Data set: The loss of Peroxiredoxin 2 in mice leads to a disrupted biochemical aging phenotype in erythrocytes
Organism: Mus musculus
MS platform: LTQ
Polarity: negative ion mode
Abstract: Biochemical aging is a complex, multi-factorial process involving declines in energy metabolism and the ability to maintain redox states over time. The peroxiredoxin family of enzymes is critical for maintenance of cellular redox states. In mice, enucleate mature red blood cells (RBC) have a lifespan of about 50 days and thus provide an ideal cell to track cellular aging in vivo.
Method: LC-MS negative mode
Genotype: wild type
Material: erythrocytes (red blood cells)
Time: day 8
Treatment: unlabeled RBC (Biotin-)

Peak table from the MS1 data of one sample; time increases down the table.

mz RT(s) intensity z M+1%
454.7 286 1.8e3 - -
357.9 286 1.6e3 - -
352.7 286 1.6e3 - -
601.8 286 1.5e3 - -
498.5 286 1.4e3 - -
361.0 286 1.3e3 - -
413.0 287 2.5e3 - -
414.3 287 2.3e3 - -
432.7 287 2.2e3 - -
452.6 287 1.9e3 - -
430.3 287 1.5e3 - -
561.4 287 1.4e3 - -
477.6 287 1.3e3 - -
426.1 287 4.8e3 1 41
484.4 287 2.8e3 - -
474.3 287 2.8e3 1 47
370.2 287 2.3e3 - -
302.2 287 2.0e3 - -
411.1 287 1.9e3 - -
492.6 287 1.8e3 - -
389.9 287 1.5e3 - -
485.6 287 1.5e3 - -
413.7 287 1.5e3 - -
597.2 287 1.3e3 - -
252.2 288 5.1e3 - -
524.3 288 4.3e3 - -
362.3 288 4.3e3 - -
372.2 288 2.9e3 - -
859.0 288 2.1e3 1 79
514.7 288 2.1e3 - -
576.6 288 2.0e3 1 60
586.2 288 1.7e3 - -
556.2 288 1.4e3 - -
316.5 288 4.9e3 - -
392.7 288 2.8e3 - -
479.9 288 2.5e3 - -
399.4 288 2.2e3 - -
872.9 288 1.9e3 - -
612.4 288 1.6e3 - -
322.5 288 1.5e3 - -
434.7 288 1.5e3 - -
346.8 288 1.4e3 - -
554.0 288 1.4e3 - -
500.5 289 2.7e3 - -
439.8 289 2.7e3 - -
521.8 289 1.5e3 - -
794.3 289 1.3e3 - -
379.9 289 4.8e3 - -
208.2 289 4.2e3 - -
125.2 289 4.0e3 - -
382.1 289 3.9e3 - -
394.9 289 2.3e3 - -
428.4 289 1.6e3 - -
400.9 289 4.8e3 - -
441.5 289 2.5e3 - -
607.9 289 2.2e3 - -
442.8 289 1.9e3 - -
303.5 289 1.9e3 - -
443.7 289 1.7e3 - -
428.9 289 1.7e3 - -
674.3 289 1.6e3 - -
497.7 289 1.5e3 - -
347.6 289 1.4e3 - -
386.2 289 1.4e3 - -
816.4 289 1.4e3 - -
299.3 290 1.7e4 - -
373.0 290 3.6e3 - -
392.1 290 3.0e3 - -
416.9 290 3.0e3 - -
381.0 290 2.1e3 - -
359.0 290 2.0e3 - -
584.5 290 1.8e3 - -
618.3 290 1.8e3 - -
623.6 290 1.6e3 - -
624.5 290 1.6e3 - -
437.0 290 1.5e3 - -
432.2 290 1.3e3 - -
242.4 290 6.8e3 - -
301.2 290 4.7e3 - -
258.9 290 2.9e3 - -
396.9 290 2.5e3 - -
399.6 290 2.0e3 - -
717.0 290 1.9e3 - -
451.6 290 1.8e3 - -
412.2 290 1.6e3 - -
407.7 290 1.5e3 - -
554.8 290 1.4e3 - -
688.4 290 1.4e3 - -
266.4 291 7.5e3 - -
455.6 291 1.5e3 - -
607.4 291 1.5e3 - -
559.0 291 1.4e3 - -
345.5 291 1.1e4 1 26
238.2 291 8.9e3 - -
341.4 291 3.2e3 - -
435.9 291 2.8e3 - -
354.4 291 2.7e3 - -
348.6 291 2.1e3 - -
310.6 291 2.0e3 - -
366.3 291 2.0e3 - -
433.0 291 1.9e3 - -
488.6 291 1.8e3 - -
459.5 291 1.6e3 - -
562.7 291 1.6e3 - -
744.2 291 1.5e3 - -
289.2 291 1.5e3 - -
471.6 291 1.4e3 - -
344.6 292 1.0e4 - -
343.5 292 6.8e3 - -
328.6 292 5.1e3 - -
342.6 292 5.0e3 - -
170.2 292 3.5e3 - -
340.5 292 3.4e3 - -
339.4 292 3.2e3 - -
332.5 292 2.6e3 - -
572.6 292 2.5e3 - -
485.6 292 1.9e3 - -
287.4 292 1.8e3 - -
430.3 292 1.4e3 - -
489.6 292 1.4e3 - -
144.3 292 8.0e3 - -
440.6 292 6.1e3 - -
265.3 292 3.4e3 - -
259.2 292 2.4e3 - -
357.5 292 2.4e3 - -
352.3 292 2.1e3 - -
498.6 292 1.8e3 - -
783.3 292 1.6e3 - -
518.1 292 1.5e3 - -
405.5 292 1.4e3 - -
402.8 292 1.4e3 - -
329.5 293 4.3e3 - -
312.5 293 3.8e3 - -
468.9 293 2.8e3 - -
398.8 293 3.6e3 - -
264.4 293 3.4e3 - -
413.3 293 2.5e3 - -
356.0 293 1.8e3 - -
517.3 293 1.7e3 - -
349.6 293 1.4e3 - -
396.2 294 3.3e3 - -
561.4 294 2.1e3 - -
710.2 294 1.8e3 - -
384.5 294 1.8e3 - -
530.0 294 1.7e3 - -
430.9 294 1.6e3 - -
573.8 294 1.5e3 - -
727.7 294 1.5e3 - -
689.3 294 1.4e3 1 64
372.8 294 4.3e3 - -
400.3 294 4.1e3 - -
412.5 294 2.2e3 - -
386.8 294 2.1e3 - -
357.8 294 1.9e3 - -
495.3 294 1.9e3 - -
622.0 294 1.4e3 - -
268.4 294 3.8e3 - -
370.8 294 3.3e3 - -
520.7 294 2.6e3 - -
460.5 294 2.4e3 - -
446.2 294 2.2e3 - -
406.8 294 2.0e3 - -
449.3 294 2.0e3 - -
808.6 294 1.7e3 - -
288.3 294 1.6e3 - -
353.3 295 9.1e3 - -
793.7 295 5.4e3 - -
447.4 295 4.6e3 1 37
686.3 295 4.4e3 - -
273.1 295 4.3e3 - -
478.5 295 4.3e3 - -
596.2 295 3.9e3 - -
819.4 295 3.9e3 - -
526.5 295 3.6e3 - -
685.4 295 3.3e3 - -
832.6 295 3.0e3 - -
415.9 295 2.7e3 - -
511.1 295 2.5e3 - -
701.4 295 2.3e3 - -
579.8 295 2.1e3 - -
542.2 295 2.1e3 - -
525.7 295 2.1e3 - -
508.2 295 1.7e3 - -
594.3 295 1.7e3 - -
291.2 295 1.6e3 - -
588.8 295 1.5e3 - -
550.2 295 1.4e3 - -
228.4 295 1.2e4 - -
357.1 295 7.2e3 1 37
343.3 295 6.2e3 - -
426.5 295 6.0e3 - -
404.9 295 4.8e3 - -
825.0 295 4.8e3 - -
386.3 295 4.7e3 - -
423.3 295 4.5e3 - -
156.2 295 4.2e3 - -
838.2 295 3.9e3 - -
521.6 295 3.7e3 - -
607.8 295 3.6e3 - -
715.6 295 3.5e3 - -
545.5 295 3.2e3 1 44
466.7 295 3.1e3 1 37
670.0 295 3.1e3 - -
421.0 295 2.8e3 - -
609.9 295 2.8e3 - -
795.4 295 2.6e3 - -
539.5 295 2.6e3 - -
414.6 295 2.3e3 - -
444.0 295 2.3e3 - -
590.7 295 2.3e3 - -
508.7 295 2.2e3 - -
480.5 295 1.8e3 - -
872.2 295 1.4e3 - -
252.0 296 1.5e4 - -
250.9 296 1.4e4 - -
312.9 296 1.1e4 - -
250.3 296 1.0e4 - -
418.4 296 8.0e3 - -
242.1 296 7.1e3 - -
234.2 296 6.7e3 - -
302.7 296 5.9e3 - -
378.6 296 5.2e3 - -
350.9 296 5.0e3 - -
399.6 296 4.4e3 - -
389.8 296 3.9e3 - -
514.5 296 3.8e3 - -
280.4 296 3.1e3 - -
848.3 296 2.9e3 - -
831.7 296 2.9e3 - -
349.3 296 2.8e3 - -
502.5 296 2.2e3 - -
497.4 296 2.2e3 - -
484.8 296 2.1e3 - -
338.3 296 2.0e3 - -
788.6 296 1.8e3 - -
535.7 296 1.7e3 - -
501.0 296 1.6e3 - -
266.4 296 1.1e4 - -
377.4 296 5.9e3 - -
393.6 296 3.8e3 - -
379.1 296 3.5e3 - -
337.4 296 3.4e3 - -
304.1 296 3.0e3 - -
335.4 296 2.6e3 - -
462.6 296 2.5e3 - -
392.6 296 2.5e3 - -
323.2 296 2.5e3 - -
356.2 296 2.5e3 - -
310.2 296 2.1e3 - -
262.9 296 1.9e3 - -
619.3 296 1.7e3 - -
733.5 296 1.6e3 - -
548.8 296 1.6e3 - -
624.3 296 1.4e3 - -
376.3 296 1.4e4 - -
480.1 296 6.5e3 - -
372.5 296 5.6e3 - -
464.4 296 3.1e3 - -
404.1 296 2.5e3 - -
395.6 296 2.5e3 - -
247.1 296 2.2e3 - -
560.6 296 1.9e3 - -
576.3 296 1.9e3 - -
519.5 296 1.9e3 - -
432.2 296 1.3e3 - -
605.8 297 2.9e3 - -
420.6 297 2.4e3 - -
500.6 297 1.8e3 - -
536.9 297 1.4e3 - -
373.8 297 5.2e3 - -
361.1 297 4.4e3 - -
444.4 297 2.2e3 - -
245.9 297 2.1e3 - -
292.2 297 2.1e3 - -
506.3 297 1.8e3 - -
435.4 297 1.4e3 - -
311.2 298 1.6e4 - -
360.1 298 9.6e3 - -
312.4 298 7.2e3 - -
556.0 298 4.1e3 1 32
374.1 298 3.2e3 - -
387.3 298 2.8e3 - -
369.3 298 2.1e3 - -
445.0 298 1.9e3 - -
465.9 298 1.9e3 - -
507.1 298 1.3e3 - -
286.8 298 3.3e3 - -
502.0 298 3.1e3 - -
396.2 298 2.6e3 - -
350.5 298 2.1e3 - -
461.4 298 1.8e3 - -
640.1 298 1.6e3 - -
531.2 298 1.4e3 - -
524.5 298 1.9e3 - -
458.1 298 1.8e3 - -
448.5 298 1.7e3 - -
606.3 298 1.7e3 - -
665.9 298 1.5e3 - -
436.4 298 1.4e3 - -
399.2 299 5.4e3 - -
456.1 299 4.7e3 1 42
356.7 299 4.5e3 - -
272.5 299 2.9e3 - -
400.2 299 2.5e3 - -
439.4 299 2.1e3 - -
322.0 299 1.8e3 - -
405.1 299 1.7e3 - -
393.6 299 2.1e3 - -
452.1 299 1.8e3 - -
401.8 299 1.7e3 - -
431.4 299 1.5e3 - -
362.6 300 3.3e3 - -
526.2 300 2.3e3 1 41
402.1 300 1.7e3 - -
260.2 300 1.6e3 - -
667.3 300 1.4e3 - -
420.6 300 1.4e3 - -
449.2 300 5.2e3 1 31
659.1 300 3.2e3 - -
448.3 300 3.0e3 - -
653.1 300 2.6e3 - -
631.1 300 1.6e3 - -
632.1 300 1.4e3 - -
509.5 300 1.4e3 - -
468.2 300 1.3e3 - -
510.3 301 1.9e3 - -
484.0 301 1.6e3 - -
485.2 301 1.6e3 - -
858.1 301 1.5e3 - -
421.4 301 1.5e3 - -
423.2 301 1.4e3 - -
266.4 301 1.1e4 - -
504.1 301 8.9e3 1 31
278.2 301 6.4e3 - -
389.0 301 3.0e3 - -
506.4 301 2.8e3 - -
522.0 301 1.6e3 - -
287.3 302 1.9e3 - -
760.6 302 1.3e3 - -
106.1 302 1.4e4 - -
873.5 302 4.0e3 1 22
758.3 302 3.1e3 1 34
456.5 302 2.2e3 - -
512.4 302 1.8e3 - -
490.9 302 2.3e3 - -
394.1 302 2.2e3 - -
439.6 302 2.1e3 - -
700.3 302 1.9e3 - -
497.2 302 1.9e3 - -
517.3 302 1.8e3 - -
489.6 302 1.6e3 - -
847.2 303 2.4e3 - -
380.5 303 2.2e3 - -
634.1 303 2.0e3 - -
831.4 303 1.7e3 - -
764.1 303 1.5e3 - -
499.4 303 1.4e3 - -
453.5 303 1.4e3 - -
263.3 303 1.4e3 - -
407.4 303 1.0e4 1 28
832.1 303 3.7e3 - -
411.5 303 2.2e3 - -
492.5 303 1.7e3 - -
470.4 303 1.6e3 - -
204.1 304 2.3e3 - -
421.3 304 2.2e3 1 41
469.5 304 1.8e3 - -
405.7 304 1.8e3 - -
482.5 304 1.8e3 - -
845.3 304 1.6e3 - -
501.2 304 1.5e3 - -
567.2 304 1.5e3 - -
221.2 304 5.2e3 - -
268.4 304 5.1e3 - -
329.4 304 4.7e3 - -
387.2 304 4.5e3 - -
324.6 304 4.3e3 - -
648.1 304 3.8e3 1 48
286.5 304 2.9e3 - -
375.5 304 2.9e3 - -
684.3 304 2.9e3 - -
428.4 304 2.7e3 - -
429.8 304 2.4e3 - -
420.3 304 2.1e3 - -
452.5 304 2.0e3 - -
391.8 304 2.0e3 - -
240.2 304 1.9e3 - -
434.5 304 1.6e3 - -
740.5 304 1.6e3 - -
467.3 304 1.5e3 - -
615.2 304 1.5e3 - -
465.4 304 1.5e3 - -
811.4 304 1.3e3 - -
449.2 305 6.1e3 - -
252.5 305 3.5e3 - -
454.2 305 3.4e3 - -
274.3 305 3.0e3 - -
510.5 305 2.5e3 - -
523.9 305 2.2e3 - -
455.1 305 2.0e3 - -
